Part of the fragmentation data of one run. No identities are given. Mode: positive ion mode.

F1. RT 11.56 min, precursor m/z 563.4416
1) 107.0550 | 0.03
2) 109.0343 | 0.01
3) 121.0711 | 0.01
4) 131.0571 | 0.02
5) 133.0715 | 0.01
6) 135.0871 | 0.02
7) 145.0740 | 0.02
8) 149.0695 | 0.03
9) 149.1089 | 0.01
10) 157.0752 | 0.02
11) 159.0923 | 0.02
12) 161.0731 | 0.02
13) 161.1062 | 0.01
14) 163.0857 | 0.01
15) 173.1075 | 0.02
16) 185.1109 | 0.01
17) 199.1289 | 0.02
18) 227.1599 | 0.02
19) 282.2642 | 0.01
20) 285.2091 | 0.02
21) 304.2445 | 0.03
22) 307.1902 | 0.07
23) 309.2045 | 0.02
24) 310.3010 | 0.01
25) 560.5148 | 0.08
26) 561.3950 | 0.02
27) 561.4984 | 0.03
28) 563.4418 | 1.00

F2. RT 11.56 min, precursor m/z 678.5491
1) 84.9932 | 0.03
2) 99.0114 | 0.03
3) 121.0701 | 0.02
4) 123.0869 | 0.02
5) 150.0597 | 0.02
6) 161.1074 | 0.03
7) 189.1434 | 0.02
8) 191.1604 | 0.02
9) 211.0749 | 0.02
10) 251.1083 | 0.02
11) 331.2565 | 0.07
12) 332.2562 | 0.03
13) 358.2988 | 0.15
14) 359.3048 | 0.05
15) 360.3163 | 0.03
16) 361.2271 | 0.03
17) 383.3576 | 0.07
18) 422.3005 | 0.40
19) 423.3009 | 0.10
20) 424.3015 | 0.07
21) 614.5516 | 0.24
22) 615.5494 | 0.10
23) 617.4749 | 0.02
24) 675.4950 | 0.03
25) 675.5400 | 0.03
26) 675.5812 | 0.03
27) 676.5380 | 0.09
28) 678.5490 | 1.00

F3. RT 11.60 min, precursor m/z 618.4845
1) 210.0903 | 1.00
2) 211.0898 | 0.10
3) 245.9238 | 0.02
4) 289.9316 | 0.05
5) 329.9517 | 0.02
6) 331.9468 | 0.03
7) 393.9608 | 0.03
8) 413.9681 | 0.02
9) 415.9658 | 0.02
10) 433.9837 | 0.02
11) 455.9827 | 0.06
12) 475.9874 | 0.05
13) 477.9861 | 0.08
14) 540.0034 | 0.17
15) 558.0177 | 0.07
16) 559.0253 | 0.02
17) 615.4731 | 0.06
18) 615.5768 | 0.14
19) 616.4829 | 0.05
20) 616.5373 | 0.04
21) 616.5806 | 0.08
22) 618.4844 | 0.95

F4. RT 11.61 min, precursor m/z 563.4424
1) 105.0375 | 0.01
2) 107.0534 | 0.01
3) 109.0690 | 0.02
4) 119.0548 | 0.02
5) 121.0711 | 0.01
6) 131.0552 | 0.01
7) 133.0724 | 0.02
8) 143.0568 | 0.02
9) 145.0741 | 0.03
10) 147.0893 | 0.01
11) 149.0695 | 0.03
12) 149.1040 | 0.01
13) 157.0745 | 0.01
14) 159.0902 | 0.02
15) 161.0708 | 0.04
16) 161.1074 | 0.01
17) 163.0860 | 0.02
18) 171.0925 | 0.01
19) 175.1251 | 0.01
20) 177.1017 | 0.01
21) 199.1257 | 0.02
22) 229.1440 | 0.01
23) 285.2055 | 0.02
24) 307.1912 | 0.12
25) 308.1939 | 0.02
26) 560.5137 | 0.03
27) 561.4859 | 0.01
28) 563.4420 | 1.00

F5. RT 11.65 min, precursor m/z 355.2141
1) 282.3069 | 0.05
2) 300.3134 | 0.37
3) 310.1470 | 0.06
4) 339.1742 | 0.05
5) 353.1445 | 0.10
6) 353.1888 | 0.10
7) 355.2140 | 1.00

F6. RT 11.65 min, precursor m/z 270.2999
1) 102.0936 | 0.06
2) 146.0436 | 0.03
3) 184.1848 | 0.09
4) 186.1988 | 0.35
5) 187.2041 | 0.03
6) 226.2347 | 0.14
7) 227.2370 | 0.05
8) 254.2298 | 0.03
9) 256.2515 | 0.02
10) 268.1128 | 0.03
11) 268.2434 | 0.04
12) 270.3000 | 1.00

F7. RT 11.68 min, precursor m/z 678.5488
1) 84.9929 | 0.03
2) 107.0535 | 0.02
3) 109.0690 | 0.02
4) 136.0454 | 0.02
5) 150.0566 | 0.02
6) 159.0921 | 0.02
7) 164.0834 | 0.02
8) 178.0961 | 0.02
9) 209.0703 | 0.02
10) 293.1212 | 0.64
11) 294.1253 | 0.10
12) 339.2454 | 0.02
13) 358.2961 | 0.03
14) 359.2129 | 0.02
15) 360.3184 | 0.06
16) 361.2321 | 0.02
17) 367.2741 | 0.02
18) 422.3024 | 0.19
19) 423.2977 | 0.05
20) 614.5496 | 0.37
21) 615.5468 | 0.17
22) 616.5568 | 0.04
23) 617.4816 | 0.04
24) 618.4743 | 0.03
25) 675.4993 | 0.44
26) 676.5008 | 0.34
27) 678.5482 | 1.00

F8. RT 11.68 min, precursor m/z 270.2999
1) 85.0646 | 0.05
2) 100.0785 | 0.04
3) 102.0951 | 0.06
4) 114.0989 | 0.04
5) 128.1146 | 0.03
6) 142.1332 | 0.04
7) 159.0894 | 0.03
8) 184.1831 | 0.03
9) 186.1975 | 0.28
10) 187.2018 | 0.03
11) 226.2343 | 0.18
12) 227.2353 | 0.04
13) 268.2466 | 0.04
14) 270.2994 | 1.00

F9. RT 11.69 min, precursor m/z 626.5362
1) 84.9921 | 0.12
2) 95.0509 | 0.02
3) 99.0104 | 0.19
4) 109.0698 | 0.02
5) 135.0889 | 0.02
6) 137.1033 | 0.01
7) 144.0749 | 0.01
8) 163.1222 | 0.02
9) 191.1563 | 0.02
10) 222.0929 | 0.03
11) 225.1418 | 0.01
12) 257.2292 | 0.04
13) 271.2440 | 0.02
14) 283.1709 | 0.01
15) 311.2095 | 0.11
16) 312.2119 | 0.03
17) 355.1856 | 0.01
18) 370.2853 | 0.03
19) 371.2444 | 0.01
20) 541.0052 | 0.01
21) 606.6245 | 0.03
22) 623.0289 | 0.09
23) 623.4940 | 0.01
24) 624.0375 | 0.05
25) 624.3765 | 0.02
26) 624.5323 | 0.03
27) 624.6187 | 0.02
28) 626.5366 | 1.00

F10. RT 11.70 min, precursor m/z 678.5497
1) 84.9909 | 0.04
2) 135.0891 | 0.03
3) 147.0906 | 0.03
4) 293.1223 | 1.00
5) 294.1258 | 0.15
6) 358.3002 | 0.03
7) 359.3067 | 0.02
8) 360.3189 | 0.03
9) 383.3557 | 0.03
10) 422.3011 | 0.13
11) 423.3007 | 0.05
12) 614.5527 | 0.24
13) 615.5497 | 0.14
14) 675.4976 | 0.59
15) 676.5015 | 0.40
16) 678.5490 | 0.66

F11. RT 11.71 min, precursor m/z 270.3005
1) 102.0949 | 0.06
2) 133.0724 | 0.04
3) 142.0540 | 0.03
4) 148.0575 | 0.04
5) 159.1704 | 0.03
6) 184.1801 | 0.04
7) 186.1989 | 0.29
8) 187.2025 | 0.04
9) 204.0419 | 0.03
10) 226.2324 | 0.24
11) 227.2388 | 0.05
12) 256.2445 | 0.03
13) 270.2993 | 1.00

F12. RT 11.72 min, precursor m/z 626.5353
1) 83.0496 | 0.02
2) 84.9931 | 0.18
3) 85.9947 | 0.02
4) 99.0105 | 0.31
5) 135.0908 | 0.02
6) 144.0757 | 0.04
7) 157.0236 | 0.02
8) 195.0782 | 0.02
9) 209.1706 | 0.03
10) 239.2123 | 0.02
11) 240.1042 | 0.01
12) 271.2498 | 0.02
13) 272.2563 | 0.02
14) 283.1757 | 0.02
15) 311.2108 | 0.14
16) 312.2218 | 0.01
17) 352.3123 | 0.02
18) 355.2701 | 0.02
19) 370.2850 | 0.04
20) 541.0072 | 0.03
21) 606.6226 | 0.02
22) 623.0294 | 0.09
23) 623.3707 | 0.02
24) 623.5034 | 0.03
25) 624.0279 | 0.05
26) 624.3732 | 0.02
27) 624.5217 | 0.03
28) 626.5350 | 1.00

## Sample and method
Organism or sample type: Sarcophyton glaucum
MS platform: maXis
Preparation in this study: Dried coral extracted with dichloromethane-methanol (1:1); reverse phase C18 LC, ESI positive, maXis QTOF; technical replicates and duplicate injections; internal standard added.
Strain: S. glaucum clade D
Extract: dichloromethane-methanol (1:1)
Latitude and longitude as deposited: 7.08 N, 134.26 E
Setting: Turtle Cove
Method: C18 reverse phase, ESI positive, maXis
Material: soft coral crude extract
Data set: Sarcophyton coral samples from Palau
